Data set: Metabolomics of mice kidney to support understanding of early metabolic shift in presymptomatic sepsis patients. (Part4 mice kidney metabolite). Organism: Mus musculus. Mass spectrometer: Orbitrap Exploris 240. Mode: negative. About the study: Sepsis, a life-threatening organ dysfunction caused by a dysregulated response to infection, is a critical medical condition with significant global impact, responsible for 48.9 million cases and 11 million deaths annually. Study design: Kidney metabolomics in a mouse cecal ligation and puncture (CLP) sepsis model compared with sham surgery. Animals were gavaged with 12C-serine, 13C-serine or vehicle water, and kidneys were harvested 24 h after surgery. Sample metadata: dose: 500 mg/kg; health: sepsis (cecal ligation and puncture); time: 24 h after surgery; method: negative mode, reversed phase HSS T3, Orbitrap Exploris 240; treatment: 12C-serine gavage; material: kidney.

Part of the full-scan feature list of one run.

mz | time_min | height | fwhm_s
403.220 | 6.32 | 7.2e4 | 4
601.393 | 6.32 | 6.6e4 | 2
343.148 | 6.33 | 4.4e5 | 3
297.143 | 6.33 | 3.7e5 | 3
220.065 | 6.33 | 3.0e5 | 3
319.052 | 6.33 | 2.8e5 | 3
328.073 | 6.33 | 2.7e5 | 3
512.230 | 6.33 | 2.4e5 | 3
316.151 | 6.33 | 2.1e5 | 3
428.216 | 6.33 | 2.0e5 | 3
370.084 | 6.33 | 1.9e5 | 3
355.028 | 6.33 | 1.8e5 | 3
230.153 | 6.33 | 1.8e5 | 3
331.081 | 6.33 | 1.7e5 | 3
513.237 | 6.33 | 1.6e5 | 3
576.225 | 6.33 | 1.6e5 | 3
357.251 | 6.33 | 1.5e5 | 3
475.011 | 6.33 | 1.5e5 | 3
345.125 | 6.33 | 1.4e5 | 3
185.166 | 6.33 | 1.3e5 | 3
397.068 | 6.33 | 1.3e5 | 3
365.130 | 6.33 | 1.3e5 | 3
358.084 | 6.33 | 1.2e5 | 3
357.025 | 6.33 | 1.1e5 | 3
515.236 | 6.33 | 1.1e5 | 6
498.341 | 6.33 | 1.1e5 | 5
366.214 | 6.33 | 1.0e5 | 3
314.133 | 6.33 | 9.7e4 | 3
529.301 | 6.33 | 9.7e4 | 3
646.286 | 6.33 | 9.4e4 | 3
387.055 | 6.33 | 9.4e4 | 3
318.044 | 6.33 | 8.1e4 | 3
362.054 | 6.33 | 7.8e4 | 3
359.113 | 6.33 | 7.6e4 | 3
320.162 | 6.33 | 5.9e4 | 4
267.081 | 6.34 | 2.7e5 | 3
523.314 | 6.34 | 1.9e5 | 3
314.209 | 6.34 | 1.2e5 | 2
588.250 | 6.34 | 1.1e5 | 6
501.218 | 6.34 | 1.1e5 | 3
510.234 | 6.34 | 1.0e5 | 3
707.337 | 6.34 | 9.9e4 | 3
387.225 | 6.34 | 8.0e4 | 3
407.144 | 6.34 | 6.3e4 | 3
438.073 | 6.34 | 5.7e4 | 3
444.196 | 6.35 | 3.2e5 | 3
366.180 | 6.35 | 2.6e5 | 3
687.311 | 6.35 | 1.5e5 | 3
769.415 | 6.35 | 1.0e5 | 3
359.172 | 6.35 | 9.8e4 | 3
330.204 | 6.35 | 9.1e4 | 7
376.209 | 6.35 | 8.7e4 | 3
419.194 | 6.35 | 7.3e4 | 3
741.404 | 6.35 | 7.3e4 | 3
373.209 | 6.35 | 6.1e4 | 5
290.115 | 6.36 | 3.6e5 | 3
165.019 | 6.36 | 3.2e5 | 5
676.325 | 6.36 | 2.8e5 | 3
427.175 | 6.36 | 1.4e5 | 3
724.879 | 6.36 | 1.1e5 | 3
819.430 | 6.36 | 9.1e4 | 3
571.799 | 6.36 | 9.0e4 | 3
457.192 | 6.36 | 7.2e4 | 5
910.464 | 6.36 | 6.7e4 | 3
454.195 | 6.36 | 5.8e4 | 3
408.063 | 6.37 | 2.7e5 | 3
632.355 | 6.37 | 1.9e5 | 3
505.192 | 6.37 | 1.8e5 | 3
121.029 | 6.37 | 1.6e5 | 5
387.189 | 6.37 | 1.5e5 | 3
710.371 | 6.37 | 1.4e5 | 3
659.374 | 6.37 | 1.2e5 | 3
472.278 | 6.37 | 1.2e5 | 3
596.378 | 6.37 | 1.2e5 | 3
780.920 | 6.37 | 1.2e5 | 3
804.898 | 6.37 | 9.7e4 | 3
493.303 | 6.37 | 9.7e4 | 3
642.384 | 6.37 | 9.1e4 | 3
969.465 | 6.37 | 7.2e4 | 3
388.005 | 6.37 | 6.1e4 | 3
400.030 | 6.37 | 5.8e4 | 3
485.223 | 6.38 | 3.4e5 | 3
317.126 | 6.38 | 2.6e5 | 3
331.141 | 6.38 | 2.2e5 | 3
407.207 | 6.38 | 2.1e5 | 3
260.104 | 6.38 | 1.7e5 | 3
398.034 | 6.38 | 1.6e5 | 3
845.440 | 6.38 | 1.6e5 | 3
487.203 | 6.38 | 1.4e5 | 3
499.202 | 6.38 | 1.3e5 | 3
259.130 | 6.38 | 1.2e5 | 3
434.226 | 6.38 | 1.2e5 | 3
602.331 | 6.38 | 1.2e5 | 3
371.230 | 6.38 | 9.6e4 | 5
409.186 | 6.38 | 8.5e4 | 3
377.133 | 6.38 | 7.6e4 | 3
409.204 | 6.38 | 6.6e4 | 3
689.338 | 6.38 | 6.6e4 | 3
417.236 | 6.38 | 5.7e4 | 3
478.181 | 6.40 | 3.2e5 | 3
401.204 | 6.40 | 1.5e5 | 3
463.220 | 6.40 | 1.3e5 | 3
431.215 | 6.40 | 1.3e5 | 3
415.220 | 6.40 | 7.7e4 | 4
449.252 | 6.40 | 7.5e4 | 3
332.165 | 6.40 | 7.3e4 | 4
400.164 | 6.40 | 6.5e4 | 3
449.205 | 6.40 | 5.6e4 | 3
344.219 | 6.41 | 2.1e5 | 3
801.427 | 6.41 | 1.1e5 | 3
748.936 | 6.41 | 8.6e4 | 3
791.397 | 6.41 | 8.1e4 | 3
372.214 | 6.41 | 6.1e4 | 3
300.193 | 6.42 | 4.1e5 | 5
619.274 | 6.42 | 3.4e5 | 3
274.120 | 6.42 | 3.4e5 | 3
391.115 | 6.42 | 2.1e5 | 3
414.186 | 6.42 | 2.0e5 | 3
277.123 | 6.42 | 1.7e5 | 3
358.198 | 6.42 | 1.3e5 | 3
127.870 | 6.42 | 1.1e5 | 7
313.099 | 6.42 | 1.0e5 | 2
614.316 | 6.42 | 8.0e4 | 2
418.124 | 6.42 | 6.8e4 | 3
406.050 | 6.43 | 1.9e5 | 3
336.170 | 6.43 | 1.8e5 | 5
699.405 | 6.43 | 1.6e5 | 3
334.177 | 6.43 | 1.4e5 | 5
441.191 | 6.43 | 7.0e4 | 2
519.208 | 6.43 | 6.6e4 | 2
338.167 | 6.43 | 5.6e4 | 5
407.144 | 6.44 | 1.9e5 | 3
527.320 | 6.44 | 1.2e5 | 3
689.410 | 6.44 | 1.2e5 | 3
817.494 | 6.44 | 9.0e4 | 3
486.294 | 6.44 | 8.2e4 | 3
175.061 | 6.44 | 8.1e4 | 3
437.218 | 6.44 | 7.2e4 | 3
405.214 | 6.44 | 6.7e4 | 3
945.499 | 6.44 | 6.2e4 | 3
472.209 | 6.44 | 5.7e4 | 4
392.203 | 6.44 | 5.6e4 | 3
500.236 | 6.45 | 2.4e5 | 3
346.198 | 6.45 | 2.2e5 | 5
460.191 | 6.45 | 2.0e5 | 3
438.073 | 6.45 | 2.0e5 | 3
158.082 | 6.45 | 1.8e5 | 3
360.177 | 6.45 | 1.4e5 | 3
361.138 | 6.45 | 1.3e5 | 3
382.175 | 6.45 | 1.2e5 | 3
428.044 | 6.45 | 1.2e5 | 3
393.075 | 6.45 | 9.8e4 | 3
134.061 | 6.45 | 9.7e4 | 3
383.046 | 6.45 | 9.0e4 | 3
331.036 | 6.46 | 4.3e5 | 3
332.125 | 6.46 | 3.6e5 | 3
270.093 | 6.46 | 2.5e5 | 3
278.125 | 6.46 | 2.3e5 | 3
356.984 | 6.46 | 1.9e5 | 3
330.204 | 6.46 | 1.7e5 | 3
321.007 | 6.46 | 1.5e5 | 3
213.964 | 6.46 | 1.3e5 | 4
358.981 | 6.46 | 1.1e5 | 3
392.183 | 6.46 | 1.0e5 | 3
346.112 | 6.46 | 8.1e4 | 3
557.314 | 6.46 | 8.0e4 | 2
314.209 | 6.47 | 3.8e5 | 3
390.134 | 6.47 | 1.9e5 | 3
534.294 | 6.47 | 1.7e5 | 3
428.201 | 6.47 | 9.2e4 | 3
731.888 | 6.47 | 8.0e4 | 3
389.223 | 6.47 | 7.9e4 | 3
413.204 | 6.47 | 6.4e4 | 3
348.159 | 6.47 | 6.3e4 | 6
504.127 | 6.47 | 5.8e4 | 3
378.065 | 6.48 | 4.0e5 | 3
586.270 | 6.48 | 3.7e5 | 3
357.214 | 6.48 | 2.1e5 | 3
343.096 | 6.48 | 1.8e5 | 3
508.255 | 6.48 | 1.7e5 | 3
311.159 | 6.48 | 1.5e5 | 3
357.164 | 6.48 | 1.3e5 | 3
368.036 | 6.48 | 1.2e5 | 3
346.162 | 6.48 | 1.1e5 | 3
476.169 | 6.48 | 1.0e5 | 3
333.068 | 6.48 | 9.6e4 | 3
535.274 | 6.48 | 9.3e4 | 3
486.257 | 6.48 | 8.9e4 | 3
398.152 | 6.48 | 8.5e4 | 3
342.088 | 6.48 | 8.1e4 | 3
518.283 | 6.48 | 7.9e4 | 3
472.278 | 6.48 | 7.8e4 | 3
510.252 | 6.48 | 6.0e4 | 3
332.165 | 6.50 | 2.7e5 | 3
428.251 | 6.50 | 1.1e5 | 3
375.170 | 6.50 | 9.1e4 | 3
396.022 | 6.51 | 2.9e5 | 3
415.202 | 6.51 | 1.5e5 | 3
371.266 | 6.51 | 1.2e5 | 3
398.018 | 6.51 | 1.1e5 | 3
